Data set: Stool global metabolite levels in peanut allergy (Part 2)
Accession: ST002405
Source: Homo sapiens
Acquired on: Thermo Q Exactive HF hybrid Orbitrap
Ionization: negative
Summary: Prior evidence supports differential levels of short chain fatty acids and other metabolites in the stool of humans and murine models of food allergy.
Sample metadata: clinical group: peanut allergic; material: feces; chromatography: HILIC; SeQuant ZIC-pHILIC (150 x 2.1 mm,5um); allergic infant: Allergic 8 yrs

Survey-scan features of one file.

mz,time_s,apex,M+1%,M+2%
219.0511,551,4.0e4,-,-
240.0874,552,1.0e5,-,-
244.0224,552,1.0e5,-,-
96.9688,552,9.1e4,-,-
287.1611,552,8.9e4,-,-
185.0562,552,6.4e4,-,-
201.1126,552,5.5e4,-,-
202.0172,552,5.3e4,-,-
88.0394,552,4.9e4,-,-
113.0235,552,4.4e4,-,-
256.0826,554,1.1e5,-,-
121.0286,554,1.1e5,-,-
259.0721,554,8.0e4,-,-
228.0261,554,7.7e4,-,-
270.1095,554,7.6e4,-,-
258.1820,554,7.5e4,-,-
221.9802,554,7.1e4,-,-
273.1091,554,5.4e4,-,-
202.0179,554,5.3e4,-,-
96.9764,554,4.9e4,-,-
142.4108,554,4.8e4,-,-
262.0930,554,4.8e4,-,-
327.1809,554,4.4e4,-,-
371.2076,554,4.1e4,-,-
260.1335,554,4.0e4,-,-
143.1070,555,1.3e5,-,-
290.1245,555,1.1e5,-,-
298.1406,555,1.0e5,-,-
311.0885,555,7.4e4,-,-
182.0453,555,5.8e4,-,-
222.0977,555,5.6e4,-,-
117.0549,555,5.4e4,-,-
254.0782,555,5.2e4,-,-
199.0277,557,1.9e5,-,-
246.0615,557,7.3e4,-,-
236.0520,557,4.6e4,-,-
219.0504,557,4.6e4,-,-
325.1770,557,4.2e4,-,-
369.1915,557,4.0e4,-,-
385.1861,557,4.0e4,-,-
373.1864,559,1.6e5,24,-
289.1039,559,1.1e5,-,-
216.0330,559,6.0e4,-,-
165.0401,559,5.9e4,-,-
453.1723,559,5.5e4,-,-
145.0612,559,4.1e4,-,-
284.1139,560,2.4e5,16,-
243.0178,560,2.0e5,-,-
275.0773,560,2.0e5,17,21
323.1611,560,1.7e5,-,-
131.0706,560,1.2e5,-,-
259.1187,560,1.0e5,-,-
173.0451,560,7.9e4,-,-
222.0768,560,5.6e4,-,-
279.0508,560,5.5e4,-,-
87.0076,560,5.4e4,-,-
194.0817,560,4.8e4,-,-
205.0537,562,2.0e5,-,-
269.1507,562,1.6e5,19,-
186.0891,562,1.1e5,-,-
197.0564,562,1.0e5,-,-
123.7232,562,9.3e4,-,-
101.0234,562,7.3e4,-,-
95.9792,562,7.2e4,-,-
129.0549,562,6.4e4,-,-
185.0815,562,6.4e4,-,-
184.0608,562,5.9e4,-,-
157.0613,562,5.7e4,-,-
311.1248,562,5.2e4,-,-
274.1295,562,4.9e4,-,-
141.0550,562,4.0e4,-,-
114.0773,563,2.3e5,-,-
159.1021,563,1.5e5,-,-
272.0777,563,1.2e5,-,-
314.0727,563,5.9e4,-,-
132.0658,563,5.2e4,-,-
126.0165,563,5.2e4,-,-
188.0231,563,4.0e4,-,-
120.0689,565,1.7e5,-,-
216.0985,565,9.6e4,-,-
186.0767,565,7.9e4,-,-
176.0558,565,6.6e4,-,-
261.1344,565,6.6e4,-,-
224.0924,565,6.0e4,-,-
103.0392,565,4.3e4,-,-
128.0345,565,4.3e4,-,-
134.9606,565,4.2e4,-,-
213.1129,565,4.1e4,-,-
279.0722,565,4.0e4,-,-
281.0877,566,1.4e5,-,-
159.0291,566,1.3e5,-,-
405.0702,566,9.5e4,-,-
261.0618,566,8.9e4,-,-
287.0769,566,6.2e4,-,-
321.0826,566,4.4e4,-,-
94.9626,566,4.3e4,-,-
163.0864,566,4.2e4,-,-
208.0611,566,4.0e4,-,-
198.0379,566,4.0e4,-,-
310.0933,566,4.0e4,-,-
243.0550,568,1.0e5,-,-
290.0879,568,9.8e4,-,-
295.1033,568,9.2e4,-,-
170.9962,568,7.5e4,-,-
260.0776,568,7.1e4,-,-
260.1328,568,7.0e4,-,-
324.1018,568,6.7e4,-,-
119.0342,568,6.2e4,-,-
182.9962,568,5.9e4,-,-
144.1025,568,5.5e4,-,-
239.0769,568,5.3e4,-,-
487.1672,568,5.2e4,-,-
115.0392,568,4.6e4,-,-
89.0083,568,4.2e4,-,-
287.1247,568,4.1e4,-,-
187.1083,569,2.3e5,-,-
244.0936,569,2.0e5,-,-
114.0334,569,1.9e5,-,-
205.0825,569,1.4e5,-,-
175.0721,569,1.4e5,-,-
249.0614,569,9.3e4,-,-
96.9687,569,8.6e4,-,-
177.0762,569,7.7e4,-,-
245.0776,569,6.8e4,-,-
80.0106,569,6.7e4,-,-
203.0924,569,6.2e4,-,-
255.0872,569,5.7e4,-,-
349.1410,569,5.2e4,-,-
309.1456,569,4.9e4,-,-
145.0499,569,4.9e4,-,-
313.1040,569,4.6e4,-,-
131.0900,571,8.5e4,-,-
107.5391,571,6.0e4,-,-
401.1566,571,5.8e4,-,-
121.0816,571,5.6e4,-,-
487.2553,571,5.5e4,-,-
225.5979,571,4.7e4,-,-
287.0886,571,4.6e4,-,-
76.9689,571,4.6e4,-,-
203.0919,571,4.5e4,-,-
306.1195,573,2.4e5,14,-
151.0606,573,2.1e5,-,-
160.0609,573,2.1e5,-,-
210.0766,573,1.7e5,-,-
361.1404,573,1.6e5,-,-
244.1194,573,1.6e5,-,-
237.0613,573,1.4e5,-,-
452.2042,573,9.3e4,-,-
303.0720,573,8.7e4,-,-
190.0716,573,8.4e4,-,-
265.1056,573,8.4e4,-,-
246.1093,573,7.6e4,-,-
125.0349,573,7.2e4,-,-
185.0119,573,7.2e4,-,-
226.0716,573,7.1e4,-,-
270.0982,573,7.1e4,-,-
246.0437,573,6.8e4,-,-
202.0827,573,6.7e4,-,-
163.0397,573,6.7e4,-,-
178.0917,573,6.3e4,-,-
285.1091,573,6.1e4,-,-
288.1089,573,5.9e4,-,-
309.0825,573,5.8e4,-,-
103.9979,573,5.3e4,-,-
129.5524,573,5.3e4,-,-
213.0071,573,5.1e4,-,-
100.0393,573,4.9e4,-,-
464.2134,573,4.8e4,-,-
241.0714,573,4.5e4,-,-
96.9764,573,4.4e4,-,-
259.0939,573,4.4e4,-,-
319.1034,573,4.3e4,-,-
226.1082,573,4.1e4,-,-
311.0984,573,4.1e4,-,-
383.1225,574,2.0e5,25,-
293.0879,574,1.8e5,9,20
243.0560,574,1.7e5,-,-
166.0536,574,1.6e5,-,-
259.0823,574,1.4e5,-,-
267.0723,574,1.1e5,-,-
212.0560,574,1.0e5,-,-
243.0624,574,1.0e5,-,-
121.0809,574,8.2e4,-,-
236.0239,574,7.3e4,-,-
211.0607,574,6.7e4,-,-
303.1199,574,6.3e4,-,-
260.0598,574,6.2e4,-,-
104.5339,574,6.0e4,-,-
168.0659,574,5.8e4,-,-
258.1094,574,5.2e4,-,-
200.0668,574,5.2e4,-,-
257.1142,574,4.9e4,-,-
308.0775,574,4.9e4,-,-
218.0668,574,4.8e4,-,-
87.0078,574,4.5e4,-,-
203.0554,574,4.4e4,-,-
281.2485,574,4.3e4,-,-
268.0827,574,4.2e4,-,-
329.1716,574,4.1e4,-,-
233.0664,576,1.4e5,-,-
308.0987,576,1.3e5,-,-
243.1914,576,1.2e5,-,-
267.1348,576,9.8e4,-,-
411.1518,576,7.8e4,-,-
174.0401,576,7.1e4,-,-
201.0400,576,6.3e4,-,-
220.0824,576,5.8e4,-,-
216.1239,576,5.6e4,-,-
203.0667,576,5.6e4,-,-
291.0718,576,4.8e4,-,-
399.2025,576,4.0e4,-,-
167.0590,577,2.2e5,-,-
303.0584,577,9.4e4,-,-
347.0847,577,6.7e4,-,-
419.1055,577,5.4e4,-,-
303.1452,577,4.8e4,-,-
183.0657,577,4.2e4,-,-
108.0494,577,4.0e4,-,-
348.0945,577,4.0e4,-,-
217.1077,579,1.8e5,-,-
217.0349,579,1.8e5,-,-
148.0430,579,8.6e4,-,-
166.0128,579,8.3e4,-,-
266.9463,579,8.1e4,-,-
165.0051,579,6.6e4,-,-
117.0549,579,6.4e4,-,-
283.0933,579,6.1e4,-,-
116.9277,579,5.2e4,-,-
143.1071,581,1.9e5,-,-
230.0162,581,1.5e5,-,-
111.0190,581,1.0e5,-,-
235.1700,581,6.5e4,-,-
335.1599,581,6.1e4,-,-
86.5378,581,5.5e4,-,-
129.0913,581,5.2e4,-,-
196.0722,581,4.9e4,-,-
183.0153,581,4.5e4,-,-
227.0670,581,4.3e4,-,-
98.0237,581,4.0e4,-,-
166.0540,582,1.7e5,-,-
224.0674,582,1.6e5,-,-
115.0756,582,1.3e5,-,-
336.0463,582,1.2e5,-,-
171.1384,582,9.5e4,-,-
199.1698,582,9.1e4,-,-
370.0766,582,8.9e4,-,-
137.0349,582,6.4e4,-,-
352.1035,582,5.4e4,-,-
476.1269,582,4.8e4,-,-
133.0863,582,4.7e4,-,-
93.0002,582,4.0e4,-,-
245.1141,584,2.5e5,-,-
244.0823,584,1.1e5,-,-
315.1812,584,8.7e4,-,-
124.0145,584,5.8e4,-,-
377.0877,584,5.6e4,-,-
222.9784,584,5.4e4,-,-
94.9630,584,4.9e4,-,-
173.0407,584,4.7e4,-,-
126.0163,584,4.6e4,-,-
116.0484,584,4.5e4,-,-
491.1267,584,4.1e4,-,-
117.0184,584,4.1e4,-,-
159.0293,585,2.1e5,-,-
357.0312,585,1.9e5,-,-
91.0390,585,6.6e4,-,-
233.1543,585,5.5e4,-,-
166.5096,585,5.3e4,-,-
417.1880,585,5.2e4,-,-
167.5336,585,5.2e4,-,-
174.9853,585,5.1e4,-,-
185.0995,585,4.1e4,-,-
92.0204,585,4.0e4,-,-
157.0864,586,1.5e5,-,-
238.0717,586,7.9e4,-,-
299.0883,586,7.3e4,-,-
119.0342,586,7.1e4,-,-
125.0348,586,6.6e4,-,-
124.0138,586,6.3e4,-,-
147.0291,586,5.1e4,-,-
115.0393,586,5.0e4,-,-
104.3878,586,5.0e4,-,-
398.1306,587,6.6e4,-,-
355.0882,587,5.0e4,-,-
240.0361,587,4.9e4,-,-
90.0265,587,4.6e4,-,-
166.0131,587,4.2e4,-,-
142.0502,587,4.2e4,-,-
171.0657,589,1.1e5,-,-
359.1709,589,8.2e4,-,-
179.0812,589,6.6e4,-,-
129.0549,589,6.1e4,-,-
129.0184,589,5.4e4,-,-
388.1110,589,5.2e4,-,-
243.0984,589,4.4e4,-,-
115.0585,589,4.3e4,-,-
199.0606,589,4.0e4,-,-
99.0441,590,7.4e4,-,-
131.0900,590,6.8e4,-,-
100.0395,590,5.3e4,-,-
343.0488,590,4.4e4,-,-
178.0918,590,4.4e4,-,-
221.0452,592,1.9e5,16,-
199.0971,592,1.6e5,-,-
149.0115,592,1.3e5,-,-
175.0608,592,7.2e4,-,-
117.0742,592,6.7e4,-,-
157.0500,592,4.8e4,-,-
89.0083,592,4.3e4,-,-
147.0294,592,4.1e4,-,-
144.9748,593,2.7e5,-,-
153.5527,593,1.6e5,-,-
276.1088,593,1.5e5,-,-
149.0772,593,1.4e5,-,-
359.0841,593,1.4e5,-,-
317.0736,593,1.2e5,-,-
248.0774,593,1.1e5,-,-
258.1824,593,6.1e4,-,-
161.0450,593,5.6e4,-,-
261.0914,593,5.4e4,-,-
134.9604,593,5.3e4,-,-
209.0452,595,2.6e5,12,-
299.0981,595,2.3e5,11,-
185.0451,595,2.1e5,-,-
101.0235,595,1.4e5,-,-
131.0342,595,1.0e5,-,-
121.0285,595,1.0e5,-,-
370.1353,595,9.6e4,-,-
341.1088,595,8.4e4,-,-
433.1825,595,7.4e4,-,-
100.0337,595,6.8e4,-,-
412.1462,595,6.3e4,-,-
125.0349,595,5.5e4,-,-
169.0499,595,5.2e4,-,-
222.0980,595,4.9e4,-,-
103.0390,595,4.1e4,-,-
157.1228,596,1.5e5,-,-
212.0408,596,1.0e5,-,-
111.0191,596,1.0e5,-,-
193.0713,596,8.1e4,-,-
113.0236,596,6.3e4,-,-
117.0548,596,5.9e4,-,-
271.0936,596,5.3e4,-,-
284.1138,596,5.3e4,-,-
129.0550,596,5.0e4,-,-
225.0401,596,4.8e4,-,-
171.0268,596,4.7e4,-,-
234.0616,596,4.5e4,-,-
307.0842,596,4.0e4,-,-
113.5392,598,5.6e4,-,-
99.0441,598,5.1e4,-,-
230.1034,598,4.9e4,-,-
123.9011,598,4.8e4,-,-
224.0562,600,2.1e5,10,-
220.1187,600,1.1e5,-,-
248.0209,600,8.7e4,-,-
204.0510,600,5.2e4,-,-
126.0166,600,4.9e4,-,-
115.0756,601,9.9e4,-,-
326.0990,601,9.5e4,-,-
160.0611,601,9.2e4,-,-
215.0920,601,5.8e4,-,-
255.0986,601,4.2e4,-,-
284.1250,603,1.1e5,-,-
164.0757,603,6.5e4,-,-
257.0336,603,5.0e4,-,-
145.0611,603,4.0e4,-,-
172.0610,604,2.0e5,-,-
111.0191,604,8.8e4,-,-
95.9791,604,6.5e4,-,-
243.1348,604,5.8e4,-,-
173.0926,604,5.8e4,-,-
201.0400,604,5.7e4,-,-
197.0814,604,5.5e4,-,-
117.0742,604,5.2e4,-,-
359.2074,604,4.2e4,-,-
256.0593,605,1.7e5,-,-
131.0707,605,1.1e5,-,-
170.0519,605,8.7e4,-,-
123.9014,605,7.9e4,-,-
311.0985,605,5.5e4,-,-
239.0671,605,5.5e4,-,-
179.0992,605,4.8e4,-,-
203.0558,605,4.7e4,-,-
275.0780,605,4.1e4,-,-
202.0827,605,4.1e4,-,-
172.0975,607,4.3e4,-,-
134.9605,607,3.9e4,-,-
116.9278,609,4.9e4,-,-
189.0400,610,2.2e5,8,43
96.9860,610,9.6e4,-,-
215.0325,611,2.3e5,-,-
232.0824,611,1.5e5,11,-
258.0618,611,8.9e4,-,-
217.0294,611,7.6e4,-,-
111.0191,611,7.3e4,-,-
289.0697,611,5.9e4,-,-
85.0284,611,5.6e4,-,-
355.1761,611,5.1e4,-,-
131.0341,611,4.5e4,-,-
